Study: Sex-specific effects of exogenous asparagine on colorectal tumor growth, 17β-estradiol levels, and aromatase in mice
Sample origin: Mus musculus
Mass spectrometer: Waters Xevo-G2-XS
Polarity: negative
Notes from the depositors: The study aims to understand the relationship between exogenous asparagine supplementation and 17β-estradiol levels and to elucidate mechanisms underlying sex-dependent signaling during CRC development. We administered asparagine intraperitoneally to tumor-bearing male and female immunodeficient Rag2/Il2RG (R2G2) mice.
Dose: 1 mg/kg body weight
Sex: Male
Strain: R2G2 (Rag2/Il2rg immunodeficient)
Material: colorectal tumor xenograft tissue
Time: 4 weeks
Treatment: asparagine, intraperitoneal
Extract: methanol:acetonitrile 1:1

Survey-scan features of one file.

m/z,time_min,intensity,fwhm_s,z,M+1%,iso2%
255.229,3.21,4.0e3,2,1,20,-
474.260,3.21,1.1e3,2,-,-,-
228.993,3.21,7.5e2,9,-,-,-
464.313,3.22,3.8e3,3,1,28,-
148.111,3.24,9.2e2,28,-,-,-
699.500,3.24,7.9e2,3,-,-,-
584.298,3.25,1.0e3,2,1,45,-
162.021,3.25,9.1e2,5,-,-,-
108.019,3.26,3.9e3,7,-,-,-
208.982,3.26,7.6e2,7,-,-,-
215.073,3.26,1.1e3,16,-,-,-
313.117,3.27,3.6e3,6,1,20,-
326.041,3.27,8.8e2,6,-,-,-
325.040,3.28,6.5e3,6,-,-,-
303.058,3.28,4.2e3,6,1,14,-
341.013,3.28,1.4e3,5,-,-,-
279.229,3.28,8.3e2,6,-,-,-
201.024,3.30,1.9e3,37,-,-,-
196.009,3.30,9.5e2,8,-,-,-
342.054,3.32,1.3e3,2,-,-,-
364.031,3.32,9.3e2,2,-,-,-
112.039,3.32,1.6e3,4,-,-,-
342.048,3.32,1.4e3,4,-,-,-
216.999,3.33,1.7e3,3,-,-,-
144.065,3.33,1.0e3,4,-,-,-
158.079,3.33,8.8e2,3,-,-,-
628.319,3.33,8.6e2,3,-,-,-
255.232,3.33,2.5e3,6,-,-,-
217.002,3.34,1.7e3,8,-,-,-
257.173,3.34,1.1e3,7,-,-,-
441.086,3.34,2.4e3,2,-,-,-
626.308,3.35,1.1e3,3,-,-,-
863.166,3.35,7.3e2,3,-,-,-
571.128,3.36,1.3e3,9,-,-,-
419.106,3.36,1.0e3,5,-,-,-
842.188,3.36,7.5e2,11,-,-,-
573.106,3.37,2.4e3,2,1,21,-
419.101,3.37,8.3e2,2,-,-,-
335.058,3.37,8.9e2,8,-,-,-
270.077,3.37,7.5e2,4,-,-,-
267.369,3.38,5.0e3,3,-,-,-
267.365,3.39,5.8e3,3,-,-,-
283.263,3.39,1.1e3,8,-,-,-
349.073,3.39,9.2e2,8,-,-,-
805.238,3.39,1.6e3,6,-,-,-
254.033,3.39,8.0e2,4,-,-,-
279.232,3.40,7.2e2,6,-,-,-
98.023,3.41,7.4e2,20,-,-,-
330.068,3.43,2.3e3,10,1,18,-
1093.299,3.43,2.0e3,8,1,57,26
1109.276,3.43,9.1e2,9,1,56,-
216.999,3.44,1.7e3,4,-,-,-
786.534,3.44,8.5e2,2,-,-,-
825.211,3.45,3.2e3,10,1,43,16
788.541,3.45,1.2e3,11,-,-,-
598.148,3.45,8.7e2,10,-,-,-
841.184,3.45,1.9e3,9,-,-,-
303.049,3.45,1.3e3,12,-,-,-
573.108,3.46,2.2e3,7,1,28,17
847.196,3.47,2.0e3,9,1,40,-
281.247,3.47,1.3e3,4,-,-,-
863.172,3.47,1.2e3,8,-,-,-
848.197,3.47,8.3e2,6,-,-,-
1115.274,3.48,7.5e2,8,-,-,-
379.085,3.49,2.0e3,7,1,21,-
579.114,3.49,9.7e2,7,1,42,-
352.050,3.50,1.4e3,7,-,-,-
201.035,3.51,3.5e3,6,-,-,-
291.055,3.52,1.4e3,5,-,-,-
307.036,3.52,1.4e3,7,1,14,-
293.029,3.53,1.8e3,3,1,20,-
115.019,3.53,1.7e3,14,-,-,-
352.047,3.54,1.3e3,7,1,30,-
300.180,3.54,1.2e3,5,-,-,-
189.044,3.56,2.3e3,10,-,-,-
289.054,3.56,7.6e2,2,-,-,-
255.229,3.58,1.5e3,3,-,-,-
111.019,3.60,7.0e3,4,1,5,-
150.040,3.60,1.3e3,5,-,-,-
293.029,3.60,8.3e2,3,-,-,-
155.008,3.60,5.3e3,4,-,-,-
923.502,3.60,2.6e3,3,1,52,-
925.516,3.61,3.8e3,3,1,49,23
283.263,3.61,1.1e3,6,-,-,-
270.973,3.62,1.8e3,13,-,-,-
899.496,3.63,1.3e3,2,-,-,-
897.496,3.63,7.5e2,3,1,69,-
266.088,3.63,2.7e3,4,-,-,-
899.501,3.64,9.5e2,4,1,75,41
160.060,3.65,1.4e3,3,-,-,-
200.058,3.65,2.0e3,4,-,-,-
200.061,3.66,2.1e3,4,-,-,-
281.247,3.66,1.3e3,3,-,-,-
202.059,3.67,1.0e3,4,-,-,-
215.073,3.67,9.4e2,19,-,-,-
788.539,3.67,7.3e2,10,-,-,-
296.072,3.68,2.0e3,6,-,-,-
216.999,3.68,1.7e3,6,-,-,-
269.052,3.68,8.6e2,7,-,-,-
298.068,3.68,7.3e2,23,-,-,-
189.039,3.69,6.5e3,3,1,7,-
233.076,3.69,1.2e3,5,-,-,-
281.247,3.72,1.2e3,7,1,24,-
302.055,3.72,8.2e2,4,-,-,-
255.229,3.72,1.7e3,6,-,-,-
176.001,3.72,1.2e3,9,-,-,-
268.072,3.72,9.1e2,3,-,-,-
249.078,3.73,1.1e3,6,-,-,-
283.263,3.73,8.0e2,3,-,-,-
270.973,3.73,1.0e3,6,-,-,-
243.158,3.75,1.6e3,1,-,-,-
242.077,3.77,2.0e3,4,-,-,-
255.232,3.78,1.7e3,6,-,-,-
619.287,3.79,1.6e3,3,1,32,20
325.087,3.79,2.2e3,28,1,16,-
279.232,3.79,7.6e2,10,-,-,-
550.313,3.80,9.6e2,3,1,33,-
599.320,3.81,3.5e3,3,1,36,9
568.264,3.81,2.3e3,3,1,35,25
153.028,3.82,2.7e3,5,1,9,-
244.062,3.82,1.6e3,4,-,-,-
544.266,3.83,2.9e3,4,1,25,-
546.277,3.83,1.4e3,4,1,31,-
437.265,3.84,1.9e3,3,1,27,-
546.282,3.84,1.6e3,2,1,27,24
216.999,3.85,2.1e3,15,-,-,-
255.229,3.85,1.6e3,6,-,-,-
435.249,3.85,1.4e3,3,1,23,-
281.247,3.85,1.3e3,3,-,-,-
571.284,3.87,9.2e2,3,-,-,-
647.318,3.88,1.2e3,3,1,44,19
520.266,3.88,3.9e3,3,1,29,-
341.081,3.89,2.0e3,5,-,-,-
217.002,3.89,2.0e3,6,1,12,-
278.087,3.89,1.2e3,3,-,-,-
645.300,3.89,7.9e2,4,-,-,-
643.284,3.90,1.8e3,3,1,36,-
625.335,3.90,1.0e3,3,1,39,-
496.264,3.90,1.1e3,4,1,33,-
623.320,3.91,2.2e3,4,1,40,-
255.232,3.91,1.8e3,11,-,-,-
623.314,3.92,2.2e3,3,1,41,-
215.070,3.92,8.8e2,4,-,-,-
494.253,3.93,1.2e3,3,1,33,-
667.305,3.93,7.8e2,3,1,36,-
602.323,3.94,8.4e2,3,-,-,-
681.314,3.94,1.2e3,3,-,-,-
190.071,3.95,1.1e3,4,-,-,-
522.286,3.98,1.5e3,3,-,-,-
130.049,4.03,4.0e3,4,-,-,-
351.139,4.03,3.4e3,4,-,-,-
340.124,4.03,2.4e3,7,-,-,-
255.229,4.03,1.7e3,7,-,-,-
284.077,4.03,1.1e3,4,-,-,-
166.035,4.03,8.3e2,4,-,-,-
569.271,4.03,2.0e3,3,1,31,-
88.039,4.03,1.5e3,4,-,-,-
353.102,4.04,1.0e3,9,-,-,-
441.167,4.04,9.2e2,4,1,25,-
258.057,4.04,2.7e3,3,1,14,-
281.247,4.04,1.2e3,23,-,-,-
215.070,4.05,8.5e2,5,-,-,-
441.174,4.05,7.4e2,6,-,-,-
202.986,4.06,9.2e2,28,-,-,-
217.002,4.08,2.4e3,6,-,-,-
258.053,4.09,2.9e3,3,-,-,-
129.018,4.09,2.2e3,36,-,-,-
308.108,4.09,1.3e3,8,-,-,-
365.115,4.10,8.7e2,4,-,-,-
365.121,4.12,8.3e2,4,-,-,-
147.043,4.12,5.2e3,9,-,-,-
284.084,4.13,1.4e3,4,-,-,-
796.317,4.13,7.3e2,3,1,30,-
150.040,4.14,2.2e3,5,-,-,-
603.128,4.14,9.1e2,3,1,39,-
565.172,4.14,3.4e3,4,1,33,-
587.157,4.14,3.2e3,4,-,-,-
469.142,4.14,1.0e3,5,-,-,-
364.085,4.14,8.2e2,9,-,-,-
601.151,4.15,9.8e2,4,-,-,-
304.063,4.15,9.2e2,6,-,-,-
1151.694,4.15,1.1e3,3,1,61,33
848.265,4.15,9.5e2,3,-,-,-
601.145,4.15,8.9e2,3,-,-,-
588.157,4.16,7.7e2,4,-,-,-
258.057,4.18,1.9e3,2,-,-,-
215.073,4.19,9.0e2,6,-,-,-
308.108,4.20,1.4e3,14,-,-,-
220.081,4.21,5.8e3,5,1,10,-
126.017,4.21,7.3e2,24,-,-,-
146.044,4.22,3.0e3,5,-,-,-
283.263,4.23,8.3e2,6,-,-,-
222.133,4.23,8.1e2,5,-,-,-
255.232,4.24,1.5e3,8,-,-,-
367.134,4.24,1.4e3,6,1,21,-
199.035,4.25,1.1e3,2,-,-,-
229.142,4.26,2.3e3,8,-,-,-
165.032,4.28,5.1e3,4,1,7,7
215.070,4.28,7.5e2,2,-,-,-
341.081,4.29,1.6e3,4,-,-,-
